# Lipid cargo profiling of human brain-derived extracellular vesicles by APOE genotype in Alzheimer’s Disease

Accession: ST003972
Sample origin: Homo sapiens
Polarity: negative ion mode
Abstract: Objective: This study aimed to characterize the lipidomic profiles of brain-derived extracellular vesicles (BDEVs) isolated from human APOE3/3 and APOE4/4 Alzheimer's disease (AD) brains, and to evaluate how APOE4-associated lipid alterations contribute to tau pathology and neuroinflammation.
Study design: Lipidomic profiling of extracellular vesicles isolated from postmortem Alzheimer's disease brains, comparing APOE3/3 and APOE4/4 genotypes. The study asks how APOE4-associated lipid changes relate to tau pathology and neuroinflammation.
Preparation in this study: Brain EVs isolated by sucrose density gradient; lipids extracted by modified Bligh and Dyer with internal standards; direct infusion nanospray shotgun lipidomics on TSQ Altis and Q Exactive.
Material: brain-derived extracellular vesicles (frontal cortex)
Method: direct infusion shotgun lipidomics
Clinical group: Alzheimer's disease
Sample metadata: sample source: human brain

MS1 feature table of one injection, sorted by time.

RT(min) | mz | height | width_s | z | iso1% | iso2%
1.90 | 846.551 | 5.6e4 | 3 | - | - | -
1.90 | 673.397 | 5.4e4 | 10 | - | - | -
1.90 | 722.974 | 5.4e4 | 11 | - | - | -
1.90 | 874.944 | 5.0e4 | 10 | - | - | -
1.90 | 642.870 | 5.0e4 | 4 | - | - | -
1.90 | 918.952 | 4.8e4 | 5 | - | - | -
1.90 | 601.499 | 4.8e4 | 9 | - | - | -
1.90 | 822.951 | 4.7e4 | 3 | - | - | -
1.90 | 647.432 | 4.6e4 | 4 | - | - | -
1.90 | 577.961 | 4.5e4 | 5 | - | - | -
1.90 | 621.380 | 4.2e4 | 6 | - | - | -
1.90 | 678.947 | 4.0e4 | 4 | - | - | -
1.91 | 576.878 | 8.1e4 | 8 | - | - | -
1.91 | 842.858 | 5.1e4 | 5 | - | - | -
1.91 | 659.406 | 4.9e4 | 5 | - | - | -
1.91 | 747.501 | 4.7e4 | 4 | - | - | -
1.92 | 834.566 | 7.0e4 | 3 | - | - | -
1.92 | 954.930 | 6.1e4 | 10 | - | - | -
1.92 | 733.522 | 5.7e4 | 4 | - | - | -
1.92 | 817.538 | 5.5e4 | 2 | - | - | -
1.94 | 982.851 | 1.1e5 | 20 | - | - | -
1.94 | 760.561 | 4.8e4 | 6 | - | - | -
1.95 | 618.968 | 5.6e4 | 16 | - | - | -
1.95 | 772.953 | 5.4e4 | 7 | - | - | -
1.95 | 622.979 | 3.8e4 | 3 | - | - | -
1.96 | 719.506 | 4.9e4 | 5 | - | - | -
1.96 | 744.939 | 4.2e4 | 6 | - | - | -
1.97 | 767.567 | 1.0e5 | 18 | - | - | -
1.97 | 604.953 | 6.6e4 | 8 | - | - | -
1.97 | 774.967 | 5.7e4 | 8 | - | - | -
1.97 | 712.990 | 5.3e4 | 6 | - | - | -
1.97 | 573.467 | 4.5e4 | 5 | - | - | -
1.97 | 864.849 | 3.8e4 | 3 | - | - | -
1.98 | 567.410 | 5.4e4 | 15 | - | - | -
1.98 | 856.952 | 5.0e4 | 6 | - | - | -
1.98 | 904.889 | 4.8e4 | 7 | - | - | -
1.99 | 845.650 | 1.2e5 | 6 | - | - | -
1.99 | 589.462 | 7.3e4 | 16 | - | - | -
1.99 | 656.965 | 7.2e4 | 25 | - | - | -
1.99 | 932.653 | 6.9e4 | 12 | - | - | -
1.99 | 920.653 | 6.1e4 | 12 | - | - | -
1.99 | 858.662 | 6.0e4 | 6 | - | - | -
1.99 | 578.276 | 5.9e4 | 14 | - | - | -
1.99 | 827.521 | 4.6e4 | 5 | - | - | -
1.99 | 796.564 | 4.6e4 | 3 | - | - | -
1.99 | 862.638 | 4.3e4 | 5 | - | - | -
1.99 | 956.927 | 3.9e4 | 4 | - | - | -
2.01 | 788.829 | 8.6e4 | 9 | - | - | -
2.01 | 891.646 | 8.3e4 | 5 | - | - | -
2.01 | 848.640 | 7.5e4 | 16 | - | - | -
2.01 | 724.488 | 7.5e4 | 8 | 2 | 53 | -
2.01 | 890.936 | 7.1e4 | 19 | - | - | -
2.01 | 794.936 | 6.4e4 | 12 | - | - | -
2.01 | 747.500 | 6.3e4 | 6 | - | - | -
2.01 | 819.494 | 5.8e4 | 13 | - | - | -
2.01 | 713.476 | 5.8e4 | 7 | - | - | -
2.01 | 872.845 | 5.6e4 | 6 | - | - | -
2.01 | 575.337 | 5.1e4 | 5 | - | - | -
2.01 | 587.974 | 5.1e4 | 3 | - | - | -
2.01 | 670.946 | 5.0e4 | 6 | - | - | -
2.01 | 764.525 | 5.0e4 | 5 | - | - | -
2.01 | 618.362 | 4.6e4 | 7 | - | - | -
2.01 | 913.585 | 4.2e4 | 3 | - | - | -
2.01 | 919.642 | 4.2e4 | 7 | - | - | -
2.01 | 774.576 | 1.1e5 | 20 | - | - | -
2.01 | 709.946 | 1.1e5 | 6 | - | - | -
2.01 | 820.952 | 1.0e5 | 14 | - | - | -
2.01 | 613.397 | 8.6e4 | 14 | - | - | -
2.01 | 793.943 | 7.9e4 | 21 | - | - | -
2.01 | 559.278 | 7.6e4 | 16 | - | - | -
2.01 | 864.575 | 7.2e4 | 18 | - | - | -
2.01 | 800.547 | 7.1e4 | 12 | - | - | -
2.01 | 974.792 | 6.9e4 | 28 | - | - | -
2.01 | 985.832 | 6.2e4 | 9 | - | - | -
2.01 | 726.963 | 6.0e4 | 14 | - | - | -
2.01 | 630.562 | 5.8e4 | 17 | - | - | -
2.01 | 833.555 | 5.7e4 | 6 | - | - | -
2.01 | 818.534 | 5.1e4 | 8 | - | - | -
2.01 | 559.314 | 4.6e4 | 6 | - | - | -
2.02 | 742.864 | 1.2e5 | 6 | - | - | -
2.02 | 849.551 | 1.1e5 | 15 | - | - | -
2.02 | 778.578 | 9.7e4 | 16 | - | - | -
2.02 | 742.542 | 9.4e4 | 5 | - | - | -
2.02 | 744.557 | 8.6e4 | 9 | - | - | -
2.02 | 697.491 | 7.7e4 | 3 | - | - | -
2.02 | 642.870 | 7.1e4 | 12 | - | - | -
2.02 | 738.504 | 6.8e4 | 15 | - | - | -
2.02 | 673.483 | 6.5e4 | 15 | - | - | -
2.02 | 809.555 | 6.3e4 | 14 | - | - | -
2.02 | 846.642 | 6.2e4 | 6 | - | - | -
2.02 | 740.503 | 6.2e4 | 4 | - | - | -
2.02 | 878.606 | 6.1e4 | 8 | - | - | -
2.02 | 861.552 | 6.0e4 | 9 | - | - | -
2.02 | 677.442 | 5.8e4 | 5 | - | - | -
2.02 | 591.405 | 5.5e4 | 6 | - | - | -
2.02 | 931.522 | 4.9e4 | 4 | - | - | -
2.03 | 737.540 | 9.9e4 | 28 | 1 | 48 | -
2.05 | 663.338 | 3.7e4 | 3 | - | - | -
2.06 | 749.483 | 5.4e4 | 3 | - | - | -
2.06 | 804.940 | 4.5e4 | 5 | - | - | -
2.06 | 625.958 | 4.3e4 | 4 | - | - | -
2.06 | 728.944 | 4.2e4 | 6 | - | - | -
2.06 | 904.889 | 4.2e4 | 4 | - | - | -
2.07 | 800.870 | 6.9e4 | 18 | - | - | -
2.07 | 673.397 | 5.4e4 | 3 | - | - | -
2.07 | 762.524 | 5.4e4 | 4 | - | - | -
2.07 | 886.892 | 5.4e4 | 5 | - | - | -
2.07 | 652.970 | 4.9e4 | 3 | - | - | -
2.07 | 608.954 | 4.4e4 | 4 | - | - | -
2.08 | 852.803 | 4.9e4 | 4 | - | - | -
2.08 | 754.857 | 4.8e4 | 3 | - | - | -
2.08 | 853.954 | 4.4e4 | 5 | - | - | -
2.08 | 579.296 | 4.3e4 | 9 | - | - | -
2.08 | 838.896 | 4.3e4 | 2 | - | - | -
2.08 | 678.946 | 3.9e4 | 3 | - | - | -
2.11 | 822.862 | 6.0e4 | 15 | - | - | -
2.14 | 701.515 | 1.2e5 | 19 | - | - | -
2.14 | 863.568 | 1.2e5 | 5 | - | - | -
2.14 | 593.311 | 1.2e5 | 10 | - | - | -
2.14 | 825.934 | 1.1e5 | 17 | - | - | -
2.14 | 621.343 | 1.1e5 | 10 | - | - | -
2.14 | 802.962 | 1.1e5 | 4 | - | - | -
2.14 | 649.374 | 1.1e5 | 24 | - | - | -
2.14 | 775.938 | 1.0e5 | 11 | - | - | -
2.14 | 884.541 | 1.0e5 | 11 | - | - | -
2.14 | 886.944 | 1.0e5 | 29 | - | - | -
2.14 | 954.930 | 9.7e4 | 10 | - | - | -
2.14 | 770.939 | 9.6e4 | 8 | - | - | -
2.14 | 653.966 | 9.3e4 | 6 | - | - | -
2.14 | 790.961 | 9.3e4 | 5 | - | - | -
2.14 | 786.816 | 9.2e4 | 25 | - | - | -
2.14 | 802.945 | 9.2e4 | 10 | - | - | -
2.14 | 909.553 | 8.9e4 | 10 | - | - | -
2.14 | 786.891 | 8.6e4 | 12 | - | - | -
2.14 | 584.954 | 8.4e4 | 5 | - | - | -
2.14 | 591.420 | 8.3e4 | 8 | - | - | -
2.14 | 725.998 | 8.2e4 | 13 | 2 | 107 | -
2.14 | 737.496 | 8.1e4 | 13 | 2 | 81 | -
2.14 | 604.953 | 8.0e4 | 6 | - | - | -
2.14 | 746.545 | 7.7e4 | 15 | - | - | -
2.14 | 581.968 | 7.1e4 | 4 | - | - | -
2.14 | 866.861 | 7.1e4 | 10 | - | - | -
2.14 | 629.356 | 6.9e4 | 15 | - | - | -
2.14 | 788.829 | 6.8e4 | 4 | - | - | -
2.14 | 556.988 | 6.8e4 | 4 | - | - | -
2.14 | 606.985 | 6.7e4 | 15 | - | - | -
2.14 | 607.364 | 6.6e4 | 9 | - | - | -
2.14 | 587.974 | 6.6e4 | 10 | - | - | -
2.14 | 552.977 | 6.6e4 | 13 | - | - | -
2.14 | 679.509 | 6.4e4 | 6 | - | - | -
2.14 | 564.377 | 6.4e4 | 6 | - | - | -
2.14 | 903.846 | 5.8e4 | 13 | - | - | -
2.14 | 792.957 | 5.5e4 | 13 | - | - | -
2.14 | 622.980 | 5.4e4 | 7 | - | - | -
2.14 | 577.461 | 5.4e4 | 11 | - | - | -
2.14 | 720.208 | 5.3e4 | 6 | - | - | -
2.14 | 766.868 | 5.3e4 | 8 | - | - | -
2.14 | 852.887 | 5.2e4 | 9 | - | - | -
2.14 | 874.657 | 5.1e4 | 4 | - | - | -
2.14 | 672.958 | 5.0e4 | 8 | - | - | -
2.15 | 663.338 | 5.1e4 | 10 | - | - | -
2.15 | 952.891 | 4.8e4 | 6 | - | - | -
2.16 | 558.342 | 7.1e4 | 10 | - | - | -
2.16 | 708.941 | 5.4e4 | 5 | - | - | -
2.16 | 615.341 | 5.1e4 | 8 | - | - | -
2.16 | 677.442 | 5.0e4 | 4 | - | - | -
2.16 | 558.285 | 3.7e4 | 3 | - | - | -
2.18 | 820.566 | 1.0e5 | 8 | - | - | -
2.18 | 744.558 | 1.0e5 | 7 | - | - | -
2.18 | 836.582 | 9.4e4 | 12 | - | - | -
2.18 | 776.866 | 8.4e4 | 8 | - | - | -
2.18 | 776.561 | 8.3e4 | 22 | - | - | -
2.18 | 840.577 | 8.3e4 | 10 | - | - | -
2.18 | 886.893 | 7.7e4 | 10 | - | - | -
2.18 | 787.589 | 7.6e4 | 8 | - | - | -
2.18 | 861.552 | 6.8e4 | 10 | - | - | -
2.18 | 689.417 | 6.8e4 | 11 | - | - | -
2.18 | 794.571 | 6.8e4 | 24 | - | - | -
2.18 | 672.883 | 6.6e4 | 31 | - | - | -
2.18 | 775.570 | 6.5e4 | 5 | - | - | -
2.18 | 712.489 | 6.4e4 | 3 | - | - | -
2.18 | 829.636 | 5.2e4 | 7 | - | - | -
2.18 | 778.941 | 4.9e4 | 13 | - | - | -
2.18 | 673.396 | 4.6e4 | 8 | - | - | -
2.18 | 611.401 | 4.1e4 | 5 | - | - | -
2.20 | 760.561 | 5.9e4 | 7 | - | - | -
2.21 | 779.582 | 5.5e4 | 6 | - | - | -
2.23 | 848.640 | 9.6e4 | 8 | - | - | -
2.23 | 800.547 | 6.0e4 | 8 | - | - | -
2.23 | 567.410 | 5.4e4 | 5 | - | - | -
2.24 | 938.836 | 1.2e5 | 29 | - | - | -
2.24 | 974.835 | 1.1e5 | 10 | - | - | -
2.24 | 573.293 | 1.1e5 | 5 | - | - | -
2.24 | 818.491 | 1.1e5 | 28 | - | - | -
2.24 | 724.488 | 9.8e4 | 10 | - | - | -
2.24 | 820.953 | 9.7e4 | 10 | - | - | -
2.24 | 738.505 | 9.4e4 | 5 | 2 | 65 | -
2.24 | 808.952 | 9.1e4 | 29 | - | - | -
2.24 | 844.566 | 8.8e4 | 27 | - | - | -
2.24 | 640.349 | 8.6e4 | 10 | - | - | -
2.24 | 602.367 | 8.2e4 | 6 | - | - | -
2.24 | 583.370 | 8.0e4 | 7 | - | - | -
2.24 | 813.551 | 7.9e4 | 13 | - | - | -
2.24 | 712.990 | 7.9e4 | 3 | - | - | -
2.24 | 774.966 | 7.8e4 | 6 | - | - | -
2.24 | 802.562 | 7.5e4 | 6 | - | - | -
2.24 | 758.938 | 7.5e4 | 7 | - | - | -
2.24 | 740.946 | 7.3e4 | 10 | - | - | -
2.24 | 572.356 | 7.3e4 | 4 | - | - | -
2.24 | 774.531 | 6.5e4 | 6 | - | - | -
2.24 | 679.509 | 6.1e4 | 6 | - | - | -
2.24 | 785.555 | 6.0e4 | 9 | - | - | -
2.24 | 601.500 | 5.9e4 | 7 | - | - | -
2.24 | 777.162 | 5.8e4 | 5 | - | - | -
2.24 | 749.483 | 5.8e4 | 6 | - | - | -
2.24 | 925.929 | 5.8e4 | 6 | - | - | -
2.24 | 904.890 | 5.7e4 | 3 | - | - | -
2.24 | 670.946 | 5.4e4 | 3 | - | - | -
2.24 | 736.990 | 5.3e4 | 6 | - | - | -
2.24 | 769.963 | 5.2e4 | 4 | - | - | -
2.24 | 635.397 | 4.8e4 | 3 | - | - | -
2.24 | 874.657 | 4.7e4 | 3 | - | - | -
2.26 | 858.779 | 8.6e4 | 10 | - | - | -
2.26 | 770.939 | 5.6e4 | 4 | - | - | -
2.26 | 893.938 | 5.3e4 | 4 | - | - | -
2.26 | 618.362 | 5.1e4 | 3 | - | - | -
2.27 | 837.950 | 1.2e5 | 10 | - | - | -
2.27 | 727.005 | 9.3e4 | 4 | - | - | -
2.27 | 737.496 | 8.3e4 | 4 | - | - | -
2.27 | 564.377 | 6.7e4 | 4 | - | - | -
2.27 | 793.943 | 6.3e4 | 3 | - | - | -
2.27 | 756.959 | 6.3e4 | 41 | - | - | -
2.27 | 777.950 | 6.1e4 | 10 | - | - | -
2.27 | 776.439 | 6.0e4 | 3 | - | - | -
2.27 | 610.452 | 6.0e4 | 8 | - | - | -
2.27 | 986.940 | 5.0e4 | 9 | - | - | -
2.27 | 573.506 | 5.0e4 | 7 | - | - | -
2.27 | 600.496 | 4.8e4 | 7 | - | - | -
2.27 | 970.880 | 4.5e4 | 10 | - | - | -
2.27 | 638.955 | 4.5e4 | 6 | - | - | -
2.27 | 694.943 | 3.9e4 | 4 | - | - | -
2.27 | 631.374 | 3.9e4 | 8 | - | - | -
2.27 | 658.977 | 3.8e4 | 2 | - | - | -
2.27 | 634.883 | 3.8e4 | 2 | - | - | -
2.27 | 619.401 | 3.6e4 | 4 | - | - | -
2.28 | 728.944 | 6.3e4 | 10 | - | - | -
2.28 | 652.970 | 5.8e4 | 7 | - | - | -
2.28 | 722.868 | 4.1e4 | 7 | - | - | -
2.28 | 722.956 | 3.7e4 | 2 | - | - | -
2.28 | 864.849 | 3.4e4 | 7 | - | - | -
2.32 | 558.967 | 1.1e5 | 14 | - | - | -
2.32 | 678.947 | 5.2e4 | 10 | - | - | -
2.32 | 693.447 | 4.1e4 | 5 | - | - | -
2.33 | 593.972 | 4.8e4 | 4 | - | - | -
2.33 | 837.854 | 4.8e4 | 3 | - | - | -
2.33 | 886.892 | 4.6e4 | 3 | - | - | -
2.33 | 794.936 | 3.7e4 | 3 | - | - | -
2.33 | 744.939 | 3.3e4 | 5 | - | - | -
2.33 | 787.666 | 2.8e4 | 3 | - | - | -
2.34 | 766.867 | 4.4e4 | 5 | - | - | -
2.34 | 656.981 | 3.9e4 | 3 | - | - | -
2.35 | 609.457 | 1.2e5 | 6 | - | - | -
2.35 | 595.442 | 1.2e5 | 5 | - | - | -
2.35 | 575.949 | 1.2e5 | 6 | - | - | -
2.35 | 629.493 | 1.2e5 | 28 | - | - | -
2.35 | 595.968 | 1.1e5 | 7 | - | - | -
2.35 | 711.957 | 1.1e5 | 7 | - | - | -
2.35 | 856.934 | 1.1e5 | 7 | - | - | -
2.35 | 725.998 | 1.1e5 | 10 | 2 | 96 | -
2.35 | 740.946 | 1.1e5 | 7 | - | - | -
2.35 | 908.928 | 1.1e5 | 5 | - | - | -
2.35 | 954.930 | 1.0e5 | 6 | - | - | -
2.35 | 968.948 | 1.0e5 | 5 | - | - | -
2.35 | 746.545 | 1.0e5 | 3 | - | - | -
2.35 | 809.940 | 9.6e4 | 6 | - | - | -
2.35 | 758.938 | 9.5e4 | 2 | - | - | -
2.35 | 675.463 | 9.4e4 | 6 | - | - | -
2.35 | 560.456 | 9.4e4 | 26 | - | - | -
2.35 | 578.276 | 9.3e4 | 14 | - | - | -
2.35 | 609.306 | 9.1e4 | 4 | - | - | -
2.35 | 555.338 | 9.0e4 | 6 | - | - | -
2.35 | 752.964 | 8.9e4 | 27 | - | - | -
2.35 | 808.935 | 8.8e4 | 8 | - | - | -
2.35 | 754.961 | 8.8e4 | 18 | - | - | -
2.35 | 737.956 | 8.7e4 | 8 | - | - | -
2.35 | 819.952 | 8.7e4 | 7 | - | - | -
2.35 | 870.853 | 8.5e4 | 20 | - | - | -
2.35 | 975.925 | 8.4e4 | 3 | - | - | -
2.35 | 793.943 | 8.3e4 | 6 | - | - | -
2.35 | 829.636 | 8.2e4 | 3 | - | - | -
2.35 | 802.607 | 7.8e4 | 3 | 3 | 123 | -
2.35 | 706.943 | 7.6e4 | 8 | - | - | -
2.35 | 575.446 | 7.4e4 | 18 | - | - | -
2.35 | 604.953 | 7.2e4 | 7 | - | - | -
2.35 | 572.356 | 7.1e4 | 5 | - | - | -
2.35 | 653.287 | 7.0e4 | 4 | - | - | -
2.35 | 813.551 | 6.9e4 | 5 | - | - | -
2.35 | 985.833 | 6.9e4 | 15 | - | - | -
2.35 | 886.611 | 6.7e4 | 7 | 3 | 154 | -
2.35 | 605.973 | 6.6e4 | 9 | - | - | -
2.35 | 722.956 | 6.3e4 | 7 | - | - | -
2.35 | 820.516 | 6.3e4 | 4 | - | - | -
2.35 | 638.955 | 6.2e4 | 4 | - | - | -
2.35 | 589.374 | 6.2e4 | 6 | - | - | -
2.35 | 587.974 | 6.1e4 | 10 | - | - | -
2.35 | 611.400 | 5.8e4 | 6 | - | - | -
2.35 | 575.337 | 5.8e4 | 8 | - | - | -
2.35 | 971.946 | 5.7e4 | 7 | - | - | -
2.35 | 722.974 | 5.6e4 | 8 | - | - | -
2.35 | 572.963 | 5.4e4 | 13 | - | - | -
2.35 | 623.473 | 5.4e4 | 4 | - | - | -
2.35 | 824.578 | 5.3e4 | 6 | - | - | -
2.35 | 719.506 | 5.3e4 | 5 | - | - | -
2.36 | 888.567 | 6.9e4 | 4 | - | - | -
2.36 | 733.522 | 5.5e4 | 4 | - | - | -
2.37 | 567.410 | 6.5e4 | 12 | - | - | -
2.37 | 582.285 | 5.4e4 | 9 | - | - | -
2.37 | 600.496 | 4.0e4 | 4 | - | - | -
2.38 | 786.816 | 9.2e4 | 12 | - | - | -
2.39 | 590.973 | 1.2e5 | 7 | - | - | -
2.39 | 702.855 | 1.1e5 | 9 | - | - | -
2.39 | 718.963 | 1.0e5 | 13 | - | - | -
2.39 | 691.950 | 8.0e4 | 10 | - | - | -
2.39 | 868.840 | 7.9e4 | 26 | - | - | -
2.39 | 695.962 | 6.5e4 | 12 | - | - | -
2.39 | 556.988 | 6.0e4 | 12 | - | - | -
2.39 | 712.990 | 5.9e4 | 7 | - | - | -
2.39 | 573.467 | 5.9e4 | 3 | - | - | -
2.39 | 558.285 | 5.1e4 | 13 | - | - | -
2.39 | 672.959 | 5.1e4 | 6 | - | - | -
2.39 | 623.286 | 5.0e4 | 5 | - | - | -
2.39 | 874.657 | 5.0e4 | 3 | - | - | -
2.39 | 577.461 | 4.7e4 | 10 | - | - | -
2.39 | 633.416 | 4.7e4 | 8 | - | - | -
2.39 | 635.397 | 4.4e4 | 7 | - | - | -
2.39 | 721.960 | 3.8e4 | 3 | - | - | -
2.40 | 626.970 | 1.2e5 | 7 | - | - | -
2.40 | 566.956 | 1.2e5 | 34 | - | - | -
2.40 | 742.960 | 1.0e5 | 14 | - | - | -
2.40 | 573.506 | 5.5e4 | 5 | - | - | -
2.40 | 643.969 | 3.3e4 | 3 | - | - | -
2.41 | 740.964 | 9.5e4 | 7 | - | - | -
2.41 | 937.945 | 8.5e4 | 27 | - | - | -
2.41 | 753.959 | 7.6e4 | 30 | - | - | -
2.41 | 630.543 | 6.6e4 | 16 | - | - | -
2.41 | 724.990 | 6.2e4 | 4 | 2 | 128 | -
2.41 | 976.934 | 5.8e4 | 15 | - | - | -
2.41 | 754.857 | 5.6e4 | 8 | - | - | -
2.41 | 552.976 | 5.2e4 | 10 | - | - | -
2.42 | 800.870 | 6.4e4 | 34 | - | - | -
2.42 | 622.979 | 4.6e4 | 7 | - | - | -
2.44 | 948.848 | 5.1e4 | 6 | - | - | -
2.45 | 686.955 | 1.2e5 | 23 | - | - | -
2.45 | 574.335 | 1.2e5 | 16 | - | - | -
2.45 | 866.594 | 1.2e5 | 12 | 1 | 67 | -
2.45 | 773.536 | 1.1e5 | 12 | - | - | -
2.45 | 948.780 | 1.1e5 | 12 | - | - | -
2.45 | 904.953 | 1.0e5 | 23 | - | - | -
2.45 | 767.567 | 1.0e5 | 16 | - | - | -
2.45 | 576.878 | 1.0e5 | 10 | - | - | -
2.45 | 802.961 | 9.4e4 | 37 | - | - | -
2.45 | 820.953 | 9.2e4 | 13 | - | - | -
2.45 | 848.640 | 9.1e4 | 21 | - | - | -
2.45 | 565.370 | 9.0e4 | 18 | - | - | -
2.45 | 701.515 | 8.9e4 | 13 | - | - | -
2.45 | 758.535 | 8.7e4 | 23 | - | - | -
2.45 | 761.519 | 8.6e4 | 16 | - | - | -
2.45 | 656.965 | 8.3e4 | 9 | - | - | -
2.45 | 806.535 | 8.3e4 | 10 | - | - | -
2.45 | 762.524 | 7.8e4 | 20 | - | - | -
2.45 | 861.947 | 7.4e4 | 23 | - | - | -
2.45 | 602.367 | 6.7e4 | 10 | - | - | -
2.45 | 774.949 | 6.7e4 | 37 | - | - | -
2.45 | 808.952 | 6.6e4 | 19 | - | - | -
2.45 | 822.862 | 6.6e4 | 12 | - | - | -
2.45 | 704.497 | 6.6e4 | 16 | - | - | -
2.45 | 642.870 | 6.3e4 | 12 | - | - | -
2.45 | 601.537 | 5.5e4 | 10 | - | - | -
2.45 | 659.406 | 5.5e4 | 8 | - | - | -
2.46 | 615.380 | 1.2e5 | 9 | - | - | -
2.46 | 573.293 | 1.1e5 | 30 | - | - | -
2.46 | 909.553 | 9.7e4 | 20 | - | - | -
2.46 | 630.962 | 9.6e4 | 9 | - | - | -
2.46 | 974.792 | 9.4e4 | 12 | - | - | -
2.46 | 670.464 | 8.9e4 | 27 | - | - | -
2.46 | 673.396 | 7.4e4 | 3 | - | - | -
2.46 | 724.969 | 6.8e4 | 12 | - | - | -
2.46 | 627.413 | 6.8e4 | 11 | - | - | -
2.46 | 573.505 | 6.2e4 | 13 | - | - | -
2.46 | 601.500 | 5.1e4 | 4 | - | - | -
2.46 | 820.516 | 4.6e4 | 4 | - | - | -
2.46 | 705.412 | 4.5e4 | 4 | - | - | -
2.47 | 595.982 | 1.0e5 | 23 | - | - | -
2.47 | 553.971 | 7.6e4 | 30 | - | - | -
2.47 | 572.982 | 5.4e4 | 17 | - | - | -
2.48 | 968.834 | 1.2e5 | 5 | - | - | -
2.48 | 629.559 | 1.2e5 | 14 | - | - | -
2.48 | 655.444 | 1.1e5 | 16 | - | - | -
2.48 | 663.338 | 8.4e4 | 18 | - | - | -
2.48 | 697.491 | 8.2e4 | 10 | - | - | -
